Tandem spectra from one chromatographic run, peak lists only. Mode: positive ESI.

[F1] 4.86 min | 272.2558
HIGH (above 50% of base peak) | 254.249
MID (15-50%) | 272.257
LOW (below 15%) | 80.948, 113.027, 128.060, 147.108, 162.112, 182.930, 185.082, 194.013, 194.155, 195.245, 230.143, 230.754, 230.934, 232.985, 236.242, 255.235

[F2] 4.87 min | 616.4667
HIGH (above 50% of base peak) | 245.937, 246.925, 247.934, 287.952, 331.957, 393.969, 413.980, 477.989, 540.009, 616.470
MID (15-50%) | 117.091, 227.924, 243.937, 267.940, 289.942, 290.925, 373.969, 558.022

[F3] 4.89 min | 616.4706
HIGH (above 50% of base peak) | 244.930, 245.937, 247.937, 289.945, 331.955, 455.985, 475.991, 477.996, 540.010, 558.015, 616.467
MID (15-50%) | 243.932, 246.920, 254.932, 268.994, 274.932, 393.970, 413.979

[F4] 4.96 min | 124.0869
HIGH (above 50% of base peak) | 124.088
LOW (below 15%) | 84.961

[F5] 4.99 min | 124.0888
HIGH (above 50% of base peak) | 124.088
LOW (below 15%) | 80.050, 96.069, 107.068, 108.060

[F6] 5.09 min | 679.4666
HIGH (above 50% of base peak) | 337.103, 365.139, 679.466
MID (15-50%) | 366.141
LOW (below 15%) | 118.095, 338.114, 339.105, 358.430, 367.183, 382.395, 406.941, 451.674, 472.067, 499.261, 560.192, 562.813, 572.783, 601.925

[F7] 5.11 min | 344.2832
HIGH (above 50% of base peak) | 163.076, 344.282
MID (15-50%) | 85.030, 105.035
LOW (below 15%) | 86.028, 106.037, 121.033, 131.066, 164.076, 198.975, 198.998, 205.021, 274.050, 275.190, 303.156, 307.056, 322.388, 342.265

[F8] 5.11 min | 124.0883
HIGH (above 50% of base peak) | 124.087
LOW (below 15%) | 99.950, 108.086

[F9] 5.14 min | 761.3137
HIGH (above 50% of base peak) | 299.136, 475.172
MID (15-50%) | 225.100, 300.146, 476.175, 584.269, 585.249, 761.311
LOW (below 15%) | 165.097, 170.059, 227.116, 240.130, 301.157, 429.665, 445.236, 640.581, 658.239, 759.297

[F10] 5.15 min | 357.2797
HIGH (above 50% of base peak) | 357.283
MID (15-50%) | 133.070, 163.086, 201.166, 257.226
LOW (below 15%) | 81.071, 83.085, 95.082, 133.103, 149.059, 175.149, 177.174, 181.124, 247.170, 275.203, 328.151, 339.268, 355.282

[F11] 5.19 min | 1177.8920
HIGH (above 50% of base peak) | 357.281
MID (15-50%) | 358.285, 785.597, 786.602
LOW (below 15%) | 195.138, 215.181, 247.172, 261.187, 275.201, 339.271, 359.287, 375.290, 376.297, 393.300, 749.574, 767.591, 768.591, 787.600

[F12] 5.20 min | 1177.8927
HIGH (above 50% of base peak) | 357.281
MID (15-50%) | 358.284, 785.595, 786.603
LOW (below 15%) | 175.149, 177.132, 201.171, 215.184, 229.194, 243.209, 261.184, 339.269, 359.287, 375.288, 607.261, 749.582, 785.527, 787.602

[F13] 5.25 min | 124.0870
HIGH (above 50% of base peak) | 124.088
LOW (below 15%) | 77.041

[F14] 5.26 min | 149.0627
HIGH (above 50% of base peak) | 149.060
MID (15-50%) | 105.034
LOW (below 15%) | 80.950, 86.059, 125.029

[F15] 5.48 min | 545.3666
HIGH (above 50% of base peak) | 545.369
LOW (below 15%) | 133.048, 155.027, 168.006, 175.111, 191.071, 261.157, 342.318, 373.071, 381.832, 408.379, 449.988, 470.289, 478.979, 489.453, 493.036, 501.817, 516.325

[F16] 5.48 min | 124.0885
HIGH (above 50% of base peak) | 124.088
LOW (below 15%) | 78.034, 84.056, 119.029

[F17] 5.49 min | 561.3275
HIGH (above 50% of base peak) | 561.325
LOW (below 15%) | 160.994, 179.021, 203.134, 226.127, 293.172, 299.143, 329.237, 337.111, 358.990, 397.671, 416.935, 423.958, 444.900, 452.854, 513.297, 534.848, 559.324

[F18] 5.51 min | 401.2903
HIGH (above 50% of base peak) | 401.289
MID (15-50%) | 399.312
LOW (below 15%) | 95.085, 149.061, 189.172, 197.023, 209.133, 229.068, 245.926, 253.939, 260.049, 321.119, 342.224, 358.168, 367.026, 384.312, 399.080, 399.241

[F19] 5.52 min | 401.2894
HIGH (above 50% of base peak) | 401.288
MID (15-50%) | 399.316
LOW (below 15%) | 87.052, 163.067, 167.005, 168.993, 197.051, 207.135, 276.991, 293.068, 330.962, 337.111, 347.168, 367.370, 381.011, 381.711, 382.010, 383.336

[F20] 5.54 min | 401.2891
HIGH (above 50% of base peak) | 401.291
MID (15-50%) | 399.310
LOW (below 15%) | 133.063, 177.018, 190.070, 215.021, 223.101, 235.170, 238.063, 265.179, 283.122, 302.155, 306.248, 333.147, 382.001, 382.752, 399.051, 399.273

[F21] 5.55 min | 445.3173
HIGH (above 50% of base peak) | 445.314
MID (15-50%) | 443.352
LOW (below 15%) | 103.051, 118.126, 136.073, 154.054, 157.020, 162.996, 165.092, 168.042, 178.999, 215.025, 265.096, 288.269, 325.144, 401.946, 411.040, 419.171

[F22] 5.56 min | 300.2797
HIGH (above 50% of base peak) | 282.281
MID (15-50%) | 283.284
LOW (below 15%) | 91.058, 95.082, 97.098, 128.025, 137.134, 211.205, 214.192, 242.139, 247.094, 252.268, 261.047, 264.269, 265.205, 282.738, 284.293, 298.210

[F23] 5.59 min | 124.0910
HIGH (above 50% of base peak) | 124.087
MID (15-50%) | 123.093
LOW (below 15%) | 123.922, 124.186, 124.223, 124.338

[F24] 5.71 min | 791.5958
HIGH (above 50% of base peak) | 168.041, 169.099, 203.051, 233.170, 244.906, 381.939
MID (15-50%) | 125.006, 173.111, 179.036, 321.205, 338.975, 340.197, 546.255, 610.305, 649.000, 674.614, 702.216, 788.628

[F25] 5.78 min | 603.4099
HIGH (above 50% of base peak) | 603.410
MID (15-50%) | 341.310
LOW (below 15%) | 117.094, 123.052, 191.009, 193.123, 242.097, 333.908, 335.201, 337.103, 338.235, 339.168, 342.292, 372.926, 518.993, 527.151, 588.403, 601.336

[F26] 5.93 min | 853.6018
HIGH (above 50% of base peak) | 853.598
LOW (below 15%) | 175.134, 177.116, 329.140, 354.291, 447.191, 455.207, 532.793, 599.173, 616.959, 639.032, 670.214, 687.008, 777.056, 799.623, 819.117, 824.477, 849.627

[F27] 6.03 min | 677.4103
HIGH (above 50% of base peak) | 337.110, 365.138, 677.417
MID (15-50%) | 338.111, 366.139, 631.396
LOW (below 15%) | 179.084, 183.063, 215.133, 273.091, 347.242, 394.938, 503.305, 532.291, 585.397, 632.423, 673.472, 675.145

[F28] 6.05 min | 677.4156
HIGH (above 50% of base peak) | 337.108, 365.135, 677.410
MID (15-50%) | 338.116
LOW (below 15%) | 184.074, 200.840, 204.129, 210.977, 250.883, 337.061, 365.099, 366.133, 524.910, 542.963, 574.366, 606.025, 620.225, 631.415

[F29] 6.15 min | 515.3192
HIGH (above 50% of base peak) | 515.322
MID (15-50%) | 459.252
LOW (below 15%) | 83.012, 86.099, 87.103, 104.107, 163.032, 241.192, 244.126, 251.256, 285.073, 295.103, 296.959, 331.212, 337.113, 433.219, 512.298, 512.401

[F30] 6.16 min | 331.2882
HIGH (above 50% of base peak) | 149.059
LOW (below 15%) | 105.035, 106.040, 111.116, 123.071, 125.059, 125.125, 150.059, 151.157, 174.991, 239.233, 257.227, 273.192, 286.161, 312.236, 312.280, 313.264, 329.164

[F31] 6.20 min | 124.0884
HIGH (above 50% of base peak) | 124.087
LOW (below 15%) | 83.068, 84.959, 121.023

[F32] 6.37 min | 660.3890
HIGH (above 50% of base peak) | 337.106
MID (15-50%) | 338.106
LOW (below 15%) | 80.947, 197.110, 230.156, 243.039, 243.282, 335.113, 339.020, 339.109, 345.223, 346.272, 347.264, 355.196, 445.297, 473.125, 582.310, 657.808

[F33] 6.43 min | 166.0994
HIGH (above 50% of base peak) | 124.086, 166.098
MID (15-50%) | 84.960
LOW (below 15%) | 79.053, 83.060, 105.028, 107.056, 109.027, 117.142, 123.092, 125.073, 142.041

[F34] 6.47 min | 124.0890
HIGH (above 50% of base peak) | 124.086
LOW (below 15%) | 84.056, 113.965

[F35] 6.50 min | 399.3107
HIGH (above 50% of base peak) | 399.310
MID (15-50%) | 85.027
LOW (below 15%) | 128.001, 168.144, 172.121, 192.103, 265.270, 283.110, 312.142, 337.108, 344.078, 367.004, 367.989, 382.296, 382.343, 386.972, 393.423, 397.296

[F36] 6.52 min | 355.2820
HIGH (above 50% of base peak) | 355.282
LOW (below 15%) | 75.024, 97.028, 120.079, 128.880, 184.075, 191.148, 214.101, 214.987, 238.962, 285.020, 297.160, 309.909, 311.167, 313.169, 332.308, 353.198, 353.264

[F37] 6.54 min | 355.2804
HIGH (above 50% of base peak) | 355.281
LOW (below 15%) | 75.022, 85.104, 88.045, 90.978, 95.017, 143.041, 174.008, 185.132, 198.008, 244.948, 270.864, 278.281, 281.306, 319.968, 321.281, 331.296, 353.128

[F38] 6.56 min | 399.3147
HIGH (above 50% of base peak) | 399.311
LOW (below 15%) | 85.028, 133.976, 152.148, 154.993, 193.050, 197.135, 208.898, 211.045, 241.125, 255.118, 329.957, 331.101, 337.102, 352.290, 353.204, 358.973, 397.297

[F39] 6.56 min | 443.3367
HIGH (above 50% of base peak) | 443.338
LOW (below 15%) | 80.965, 143.114, 155.012, 163.059, 182.082, 203.145, 206.049, 240.237, 242.162, 243.212, 266.933, 305.119, 328.088, 374.959, 381.191, 427.310, 441.160

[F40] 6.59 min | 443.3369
HIGH (above 50% of base peak) | 443.336
LOW (below 15%) | 135.116, 140.960, 149.132, 159.015, 178.077, 221.197, 240.822, 243.917, 264.046, 285.235, 348.281, 369.167, 383.925, 386.936, 419.224, 427.256, 441.351

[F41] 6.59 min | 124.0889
HIGH (above 50% of base peak) | 124.088
LOW (below 15%) | 79.057, 121.959

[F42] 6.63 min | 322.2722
HIGH (above 50% of base peak) | 322.271
LOW (below 15%) | 163.139, 234.203, 235.161, 253.934, 303.246, 310.111, 319.351, 320.171

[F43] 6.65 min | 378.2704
HIGH (above 50% of base peak) | 378.266
MID (15-50%) | 90.063, 109.103, 113.099, 121.105, 131.089, 132.089, 134.077, 177.114, 195.132, 197.052, 203.177, 236.144, 263.170, 287.243, 315.261, 345.263, 361.066

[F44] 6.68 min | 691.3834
HIGH (above 50% of base peak) | 337.105
MID (15-50%) | 552.538
LOW (below 15%) | 147.016, 228.982, 241.129, 254.108, 293.116, 316.142, 331.931, 338.109, 348.985, 353.165, 380.133, 512.288, 589.025, 592.319, 619.459, 689.459

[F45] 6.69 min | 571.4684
HIGH (above 50% of base peak) | 133.084, 571.462
MID (15-50%) | 89.060, 98.984, 101.069, 128.955, 177.111, 180.102, 265.145, 313.283, 313.746, 337.104, 371.227, 372.231, 540.971, 553.409, 569.260, 569.328

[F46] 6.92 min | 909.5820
HIGH (above 50% of base peak) | 909.580
LOW (below 15%) | 87.045, 337.102, 345.145, 353.256, 438.171, 464.963, 580.317, 593.315, 623.407, 645.540, 653.125, 784.117, 805.518, 863.585, 893.756, 905.638, 906.641

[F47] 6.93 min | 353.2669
HIGH (above 50% of base peak) | 353.268
LOW (below 15%) | 77.006, 113.079, 134.042, 149.065, 172.000, 178.165, 184.070, 195.001, 216.925, 256.261, 265.278, 279.108, 331.303, 332.313, 351.181, 351.260, 351.765

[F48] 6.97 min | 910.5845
HIGH (above 50% of base peak) | 910.584
MID (15-50%) | 233.108, 863.579, 865.585
LOW (below 15%) | 88.045, 209.080, 326.918, 337.092, 374.084, 400.302, 466.248, 559.550, 590.896, 805.547, 838.315, 864.583, 882.088, 907.621

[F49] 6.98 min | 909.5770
HIGH (above 50% of base peak) | 909.580
LOW (below 15%) | 81.034, 129.965, 142.069, 169.037, 191.069, 539.206, 575.056, 611.286, 675.448, 776.550, 781.021, 864.582, 865.591, 867.029, 905.606, 905.666, 906.423

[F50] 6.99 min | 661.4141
HIGH (above 50% of base peak) | 147.044
MID (15-50%) | 201.164, 203.180, 337.101, 409.353, 437.343, 469.372, 601.398
LOW (below 15%) | 80.945, 91.059, 163.115, 187.150, 227.180, 326.172, 349.298, 391.333, 418.062, 522.527

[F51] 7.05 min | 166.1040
HIGH (above 50% of base peak) | 124.087
LOW (below 15%) | 107.063, 120.083, 123.095, 124.043, 124.064, 125.091, 126.089, 148.086, 151.012

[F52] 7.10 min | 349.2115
HIGH (above 50% of base peak) | 349.211
LOW (below 15%) | 105.071, 122.104, 147.016, 167.106, 175.087, 197.125, 202.122, 241.216, 333.307, 334.301, 339.232, 347.256

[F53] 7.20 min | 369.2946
HIGH (above 50% of base peak) | 369.294
MID (15-50%) | 175.038
LOW (below 15%) | 86.061, 175.147, 181.064, 181.085, 184.015, 195.968, 301.004, 309.149, 309.326, 312.224, 323.089, 325.219, 351.164, 367.274, 367.413

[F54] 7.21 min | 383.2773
HIGH (above 50% of base peak) | 383.275
LOW (below 15%) | 80.943, 84.079, 109.094, 149.138, 191.071, 250.225, 274.273, 325.212, 341.252, 349.313, 360.266, 368.307, 376.972, 377.177, 380.964, 381.157, 381.195

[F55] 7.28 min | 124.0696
HIGH (above 50% of base peak) | 83.060

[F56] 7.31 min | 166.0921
HIGH (above 50% of base peak) | 124.087
LOW (below 15%) | 84.036, 84.961, 85.033, 124.060, 125.070, 125.088, 144.976, 149.054, 151.004

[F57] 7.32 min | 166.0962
HIGH (above 50% of base peak) | 124.087, 166.097
LOW (below 15%) | 82.930, 85.037, 102.973, 108.085, 121.085, 124.116, 125.073, 136.058, 147.095, 148.081, 154.028

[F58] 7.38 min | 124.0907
HIGH (above 50% of base peak) | 124.087
LOW (below 15%) | 83.063

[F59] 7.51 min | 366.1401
HIGH (above 50% of base peak) | 366.142
LOW (below 15%) | 91.052, 113.061, 133.113, 155.017, 161.139, 163.073, 163.155, 164.930, 217.074, 251.127, 270.878, 305.207, 318.025, 347.224, 364.310

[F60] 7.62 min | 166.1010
HIGH (above 50% of base peak) | 124.087, 166.098
MID (15-50%) | 125.074
LOW (below 15%) | 83.062, 84.062, 84.965, 109.052, 120.076, 126.048, 148.091, 149.056

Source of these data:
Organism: Homo sapiens
Acquired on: impact
Study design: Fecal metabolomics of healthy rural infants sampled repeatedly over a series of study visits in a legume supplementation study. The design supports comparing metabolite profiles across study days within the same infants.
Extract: ethanol-water (9:1)
Method: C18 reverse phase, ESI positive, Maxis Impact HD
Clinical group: healthy
Material: feces
Time: day 6
Dataset: Malawi Legume Study
Repository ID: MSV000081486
